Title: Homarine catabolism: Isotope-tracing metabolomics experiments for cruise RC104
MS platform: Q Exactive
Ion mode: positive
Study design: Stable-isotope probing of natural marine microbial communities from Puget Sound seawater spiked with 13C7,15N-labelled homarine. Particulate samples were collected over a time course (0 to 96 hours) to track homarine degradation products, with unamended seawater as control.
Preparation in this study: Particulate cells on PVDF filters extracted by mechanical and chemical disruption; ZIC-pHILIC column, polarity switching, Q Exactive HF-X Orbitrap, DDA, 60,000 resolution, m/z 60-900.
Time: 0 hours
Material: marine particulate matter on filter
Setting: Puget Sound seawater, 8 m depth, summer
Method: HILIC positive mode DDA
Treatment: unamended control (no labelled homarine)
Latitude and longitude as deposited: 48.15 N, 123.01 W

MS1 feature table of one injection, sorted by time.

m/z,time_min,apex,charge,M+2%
252.1438,16.51,8.9e3,-,-
375.1157,16.51,8.8e3,-,-
327.9435,16.51,8.4e3,-,-
178.0824,16.51,8.4e3,-,-
75.0941,16.51,8.2e3,-,-
415.9813,16.51,7.9e3,-,-
101.0794,16.51,7.1e3,-,-
142.0478,16.53,1.2e4,-,-
189.1596,16.53,1.1e4,-,-
243.0163,16.53,9.9e3,-,-
158.9860,16.55,1.2e4,-,-
319.1143,16.55,1.2e4,-,-
176.0254,16.55,8.0e3,-,-
329.9639,16.55,8.0e3,-,-
648.8844,16.55,7.8e3,-,-
663.8605,16.58,8.6e3,-,-
158.1539,16.58,6.7e3,-,-
97.0845,16.60,8.3e3,-,-
259.0080,16.60,8.3e3,-,-
242.9955,16.62,9.6e3,-,-
105.0743,16.62,8.7e3,-,-
394.0063,16.62,6.8e3,-,-
188.9232,16.64,1.2e4,-,-
111.5410,16.64,7.8e3,-,-
126.0204,16.64,7.5e3,-,-
384.4023,16.67,1.1e4,-,-
83.0393,16.67,9.5e3,-,-
181.9942,16.67,8.5e3,-,-
112.0873,16.67,8.2e3,-,-
178.1225,16.67,7.3e3,-,-
74.5311,16.67,6.6e3,-,-
116.0708,16.69,1.8e4,-,-
142.0478,16.69,1.3e4,-,-
91.5428,16.69,1.2e4,-,-
345.9155,16.69,9.0e3,-,-
352.2590,16.69,8.2e3,-,-
229.0720,16.69,8.0e3,-,-
500.9475,16.69,7.9e3,-,-
191.9570,16.69,7.3e3,-,-
133.0971,16.72,2.9e4,-,-
358.2008,16.72,8.5e3,-,-
256.9754,16.74,7.8e3,-,-
74.0333,16.74,7.1e3,-,-
164.0335,16.74,7.0e3,-,-
96.0448,16.76,7.9e3,-,-
134.0963,16.76,7.3e3,-,-
498.9146,16.78,1.4e4,-,-
558.9171,16.78,1.0e4,-,-
383.3991,16.80,3.0e4,-,-
254.9654,16.80,9.9e3,-,-
241.9821,16.80,9.0e3,-,-
110.0603,16.80,8.7e3,-,-
159.1127,16.80,8.6e3,-,-
156.9825,16.83,2.6e4,-,-
99.0556,16.83,9.0e3,-,-
241.0224,16.83,8.3e3,-,-
747.8302,16.83,7.7e3,-,-
454.9600,16.83,7.4e3,-,-
255.9621,16.85,1.2e4,-,-
196.9751,16.85,9.3e3,-,-
123.1123,16.85,9.2e3,-,-
137.0559,16.85,8.7e3,-,-
295.9776,16.85,7.6e3,-,-
157.9793,16.88,3.1e4,-,-
192.9539,16.88,8.2e3,-,-
290.2686,16.88,7.5e3,-,-
229.1989,16.88,7.1e3,-,-
241.9987,16.90,1.1e4,-,-
203.0065,16.90,1.0e4,-,-
315.0033,16.90,9.1e3,-,-
165.0507,16.90,7.6e3,-,-
191.9571,16.90,7.3e3,-,-
123.0551,16.90,7.2e3,-,-
127.0173,16.90,7.0e3,-,-
164.0531,16.92,1.2e4,-,-
470.9376,16.92,1.2e4,-,-
197.9718,16.92,1.2e4,-,-
99.9709,16.92,1.1e4,-,-
280.9986,16.92,9.2e3,-,-
409.9839,16.92,8.3e3,-,-
468.9046,16.92,8.1e3,-,-
140.0167,16.92,8.1e3,-,-
117.1024,16.92,6.6e3,-,-
543.9410,16.95,9.0e3,-,-
74.0930,16.95,7.9e3,-,-
101.0349,16.95,7.4e3,-,-
648.8843,16.97,8.2e3,-,-
150.0266,16.97,7.8e3,-,-
73.0654,16.97,7.0e3,-,-
158.1539,17.00,9.7e3,-,-
268.9769,17.00,7.2e3,-,-
184.0372,17.02,8.9e3,-,-
101.0794,17.02,7.5e3,-,-
112.0508,17.02,7.2e3,-,-
362.9270,17.04,8.3e3,-,-
426.9480,17.04,6.7e3,-,-
164.0803,17.06,1.6e4,-,-
142.0479,17.06,1.4e4,-,-
214.1094,17.06,1.2e4,-,-
495.8829,17.06,8.6e3,-,-
519.8882,17.06,7.6e3,-,-
74.1011,17.06,7.6e3,-,-
272.1424,17.09,1.8e4,-,-
123.3943,17.09,1.4e4,-,-
224.9872,17.09,9.1e3,-,-
103.0869,17.09,8.9e3,-,-
289.9581,17.09,8.1e3,-,-
164.6119,17.09,7.6e3,-,-
139.0281,17.11,1.0e4,-,-
123.0661,17.11,9.5e3,-,-
123.0152,17.11,9.3e3,-,-
118.1228,17.11,8.2e3,-,-
208.1907,17.11,7.5e3,-,-
503.9108,17.13,1.3e4,-,-
242.9955,17.13,1.0e4,-,-
309.9536,17.13,7.6e3,-,-
165.0508,17.13,7.2e3,-,-
120.0326,17.16,1.0e4,-,-
163.5244,17.16,7.8e3,-,-
213.2814,17.16,6.7e3,-,-
164.0533,17.18,1.4e4,-,-
73.0771,17.18,8.7e3,-,-
180.9975,17.18,7.5e3,-,-
123.0316,17.20,3.2e4,-,-
156.9829,17.20,2.1e4,-,-
162.1276,17.20,9.8e3,-,-
125.0470,17.20,9.1e3,-,-
72.0776,17.20,7.3e3,-,-
468.9048,17.20,6.8e3,-,-
438.9973,17.23,1.3e4,-,-
303.9587,17.23,1.2e4,-,-
74.5312,17.23,9.8e3,-,-
353.9807,17.23,7.7e3,-,-
158.9861,17.23,6.9e3,-,-
142.0478,17.25,1.3e4,-,-
226.1799,17.25,8.5e3,-,-
74.0930,17.25,7.8e3,-,-
352.2590,17.27,1.1e4,-,-
184.0372,17.27,9.0e3,-,-
648.8844,17.27,7.6e3,-,-
106.0378,17.30,1.0e4,-,-
179.0636,17.30,8.2e3,-,-
361.9189,17.30,7.6e3,-,-
436.3415,17.30,7.4e3,-,-
88.0221,17.30,7.4e3,-,-
330.9748,17.30,7.0e3,-,-
390.9392,17.32,1.3e4,-,-
192.9539,17.32,1.1e4,-,-
396.3943,17.32,9.7e3,-,-
259.0079,17.32,7.4e3,-,-
290.2687,17.34,9.4e3,-,-
309.9534,17.37,9.0e3,-,-
88.0879,17.37,8.7e3,-,-
105.0742,17.37,7.7e3,-,-
181.1626,17.39,7.3e3,-,-
216.0053,17.39,7.0e3,-,-
142.0479,17.41,1.6e4,-,-
163.0752,17.41,8.0e3,-,-
279.1588,17.44,1.2e4,-,-
73.0767,17.44,9.7e3,-,-
112.0508,17.44,8.0e3,-,-
237.0007,17.46,1.3e4,-,-
167.0613,17.46,1.0e4,-,-
121.9732,17.46,8.6e3,-,-
73.0654,17.46,7.4e3,-,-
150.0266,17.46,7.1e3,-,-
295.9777,17.48,1.1e4,-,-
315.9983,17.48,1.0e4,-,-
256.9754,17.48,8.4e3,-,-
183.0348,17.51,1.3e4,-,-
153.0505,17.51,8.0e3,-,-
268.9770,17.51,7.8e3,-,-
642.8867,17.51,7.2e3,-,-
454.9602,17.51,6.7e3,-,-
156.9825,17.53,2.9e4,-,-
500.9476,17.53,8.1e3,-,-
345.9154,17.55,9.6e3,-,-
362.9271,17.58,7.3e3,-,-
157.9793,17.60,3.4e4,-,-
649.8814,17.60,8.8e3,-,-
178.9627,17.60,8.8e3,-,-
374.9618,17.60,8.2e3,-,-
368.9574,17.62,1.4e4,-,-
109.1015,17.62,8.5e3,-,-
384.4024,17.62,8.3e3,-,-
180.9974,17.62,7.7e3,-,-
111.5410,17.62,7.4e3,-,-
222.9523,17.65,1.1e4,-,-
329.9639,17.65,8.8e3,-,-
112.0873,17.65,7.1e3,-,-
543.9409,17.67,1.1e4,-,-
178.0824,17.67,7.3e3,-,-
123.0553,17.67,6.8e3,-,-
99.0556,17.70,1.0e4,-,-
344.9551,17.70,8.7e3,-,-
122.9697,17.70,8.1e3,-,-
192.9539,17.70,7.9e3,-,-
170.0963,17.70,6.7e3,-,-
224.9871,17.72,1.1e4,-,-
286.9853,17.72,8.4e3,-,-
203.0064,17.74,9.5e3,-,-
199.1692,17.74,8.2e3,-,-
544.9376,17.74,7.4e3,-,-
165.0508,17.74,6.9e3,-,-
305.9231,17.74,6.7e3,-,-
198.0090,17.76,3.7e4,-,-
203.9554,17.76,9.3e3,-,-
172.1160,17.76,9.1e3,-,-
196.9751,17.76,7.4e3,-,-
118.1227,17.78,7.7e3,-,-
415.9812,17.80,1.1e4,-,-
269.9737,17.80,8.7e3,-,-
122.9698,17.83,8.3e3,-,-
648.8847,17.83,7.0e3,-,-
142.9962,17.83,6.7e3,-,-
229.1989,17.85,9.6e3,-,-
324.9675,17.85,8.6e3,-,-
309.9536,17.85,7.7e3,-,-
468.9049,17.85,7.3e3,-,-
126.0204,17.85,7.0e3,-,-
142.0018,17.88,1.4e4,-,-
663.8605,17.88,1.0e4,-,-
300.9652,17.88,8.3e3,-,-
109.0763,17.88,8.3e3,-,-
191.9570,17.88,8.0e3,-,-
88.0220,17.90,7.8e3,-,-
186.9608,17.92,1.2e4,-,-
115.0602,17.92,1.1e4,-,-
178.0824,17.92,9.0e3,-,-
156.9825,17.95,2.6e4,-,-
495.8825,17.95,8.7e3,-,-
354.9773,17.95,7.0e3,-,-
140.0817,17.97,9.5e3,-,-
283.9537,17.97,8.3e3,-,-
178.1225,17.97,7.9e3,-,-
178.9626,17.97,7.8e3,-,-
451.8929,17.97,7.2e3,-,-
111.5410,17.97,7.2e3,-,-
95.0475,17.99,1.8e4,-,-
208.1906,17.99,8.6e3,-,-
103.5510,17.99,7.3e3,-,-
105.0743,17.99,6.7e3,-,-
142.0479,18.02,1.5e4,-,-
453.9737,18.02,1.3e4,-,-
647.8831,18.02,1.2e4,-,-
308.9568,18.02,7.6e3,-,-
289.9839,18.02,6.7e3,-,-
158.9860,18.02,6.7e3,-,-
184.0317,18.02,6.6e3,-,-
319.1143,18.04,1.1e4,-,-
149.1172,18.04,9.2e3,-,-
500.9476,18.04,8.7e3,-,-
75.0940,18.04,7.8e3,-,-
165.0507,18.04,7.0e3,-,-
101.0794,18.04,6.7e3,-,-
165.0639,18.06,4.2e4,-,-
122.6880,18.06,1.5e4,-,-
123.3942,18.06,1.3e4,-,-
98.9889,18.06,7.6e3,-,-
181.1626,18.06,7.1e3,-,-
169.0469,18.09,7.8e3,-,-
152.1281,18.09,7.5e3,-,-
163.5244,18.09,7.4e3,-,-
226.0240,18.09,6.8e3,-,-
74.5312,18.11,8.7e3,-,-
74.0329,18.11,8.6e3,-,-
96.0529,18.11,8.2e3,-,-
117.1024,18.11,7.8e3,-,-
252.1438,18.13,8.8e3,-,-
308.9900,18.13,8.3e3,-,-
286.9852,18.13,7.8e3,-,-
279.0010,18.15,1.5e4,-,-
123.3942,18.15,1.0e4,-,-
102.0665,18.15,7.4e3,-,-
73.0770,18.18,9.8e3,-,-
96.0448,18.18,8.4e3,-,-
142.0479,18.20,1.4e4,-,-
136.9708,18.20,1.3e4,-,-
216.0052,18.20,1.1e4,-,-
642.8867,18.20,9.4e3,-,-
384.4023,18.20,9.0e3,-,-
123.0155,18.20,8.3e3,-,-
123.0660,18.20,8.0e3,-,-
137.0559,18.20,7.7e3,-,-
164.6118,18.20,7.0e3,-,-
144.0309,18.23,1.0e4,-,-
100.0509,18.23,9.3e3,-,-
300.9651,18.23,7.9e3,-,-
502.9144,18.25,1.1e4,-,-
345.9156,18.25,8.4e3,-,-
121.9731,18.25,7.2e3,-,-
144.1018,18.25,7.1e3,-,-
126.0203,18.27,8.0e3,-,-
352.2590,18.27,7.8e3,-,-
211.1075,18.27,6.9e3,-,-
234.1333,18.27,6.7e3,-,-
254.9986,18.29,1.3e4,-,-
97.0400,18.29,9.7e3,-,-
344.9550,18.29,7.4e3,-,-
274.2737,18.32,1.1e4,-,-
353.9804,18.32,7.8e3,-,-
156.9829,18.34,2.2e4,-,-
256.9754,18.34,7.9e3,-,-
117.0660,18.34,7.5e3,-,-
196.9751,18.34,7.2e3,-,-
199.1885,18.34,7.1e3,-,-
244.9342,18.34,6.9e3,-,-
158.9860,18.34,6.9e3,-,-
172.1159,18.36,9.7e3,-,-
180.9974,18.36,6.9e3,-,-
165.0638,18.39,4.1e4,-,-
375.1157,18.39,9.2e3,-,-
187.1262,18.39,7.6e3,-,-
91.0295,18.41,2.0e4,-,-
223.0500,18.41,1.2e4,-,-
226.1587,18.41,8.7e3,-,-
294.9785,18.41,8.3e3,-,-
436.3416,18.41,7.7e3,-,-
234.1850,18.41,7.2e3,-,-
162.1276,18.44,8.0e3,-,-
186.9607,18.46,1.1e4,-,-
254.9653,18.46,9.5e3,-,-
192.9538,18.46,8.5e3,-,-
165.0507,18.46,7.7e3,-,-
259.0080,18.48,1.0e4,-,-
269.9737,18.48,8.1e3,-,-
89.0714,18.50,1.1e4,-,-
88.0220,18.50,7.7e3,-,-
308.9568,18.50,7.4e3,-,-
179.0636,18.50,6.7e3,-,-
128.0707,18.53,9.2e3,-,-
358.2007,18.55,1.1e4,-,-
648.8843,18.55,8.7e3,-,-
229.0720,18.55,7.5e3,-,-
500.9474,18.55,7.5e3,-,-
152.1280,18.55,7.1e3,-,-
84.0813,18.57,1.8e4,-,-
345.9155,18.57,9.6e3,-,-
112.0507,18.57,9.2e3,-,-
289.9837,18.57,8.3e3,-,-
311.9549,18.57,6.6e3,-,-
99.0920,18.60,1.1e4,-,-
147.0076,18.60,7.1e3,-,-
130.0863,18.62,2.3e4,-,-
210.0582,18.62,1.3e4,-,-
96.0448,18.62,7.5e3,-,-
354.9773,18.64,8.3e3,-,-
98.9889,18.66,7.7e3,-,-
344.9550,18.69,9.2e3,-,-
324.9676,18.69,7.1e3,-,-
434.9292,18.71,9.5e3,-,-
114.1045,18.73,1.1e4,-,-
178.0823,18.73,8.1e3,-,-
73.0654,18.73,8.0e3,-,-
111.5410,18.73,7.7e3,-,-
73.5323,18.75,4.1e4,-,-
142.0479,18.75,1.8e4,-,-
103.0869,18.75,8.9e3,-,-
140.0166,18.75,8.6e3,-,-
295.9777,18.75,8.1e3,-,-
288.9998,18.75,8.1e3,-,-
663.8605,18.75,7.4e3,-,-
353.9804,18.78,7.8e3,-,-
180.9974,18.78,6.6e3,-,-
181.9942,18.80,8.1e3,-,-
167.0613,18.82,9.9e3,-,-
184.0372,18.82,8.4e3,-,-
147.1126,18.85,2.4e4,-,-
125.0470,18.85,1.2e4,-,-
100.0509,18.85,8.4e3,-,-
384.4023,18.85,8.3e3,-,-
181.1626,18.85,8.2e3,-,-
256.9753,18.85,8.2e3,-,-
196.9751,18.85,7.8e3,-,-
117.1024,18.87,7.5e3,-,-
156.9825,18.89,2.7e4,-,-
188.9232,18.89,7.9e3,-,-
470.9376,18.89,7.0e3,-,-
137.0559,18.92,9.6e3,-,-
642.8867,18.92,9.1e3,-,-
324.2165,18.92,7.6e3,-,-
141.0220,18.92,7.5e3,-,-
73.0784,18.94,8.0e3,-,-
142.1225,18.94,7.8e3,-,-
648.8842,18.94,7.6e3,-,-
104.0494,18.94,7.4e3,-,-
290.2685,18.94,7.2e3,-,-
142.0479,18.96,1.4e4,-,-
81.5211,18.96,1.2e4,-,-
115.0601,18.99,9.8e3,-,-
234.1850,18.99,8.1e3,-,-
269.9737,19.01,1.1e4,-,-
106.0378,19.01,9.3e3,-,-
229.1988,19.01,8.8e3,-,-
140.0817,19.01,7.2e3,-,-
198.0089,19.03,3.4e4,-,-
179.0538,19.03,1.1e4,-,-
525.8929,19.03,9.0e3,-,-
308.9567,19.03,7.7e3,-,-
156.0766,19.03,7.1e3,-,-
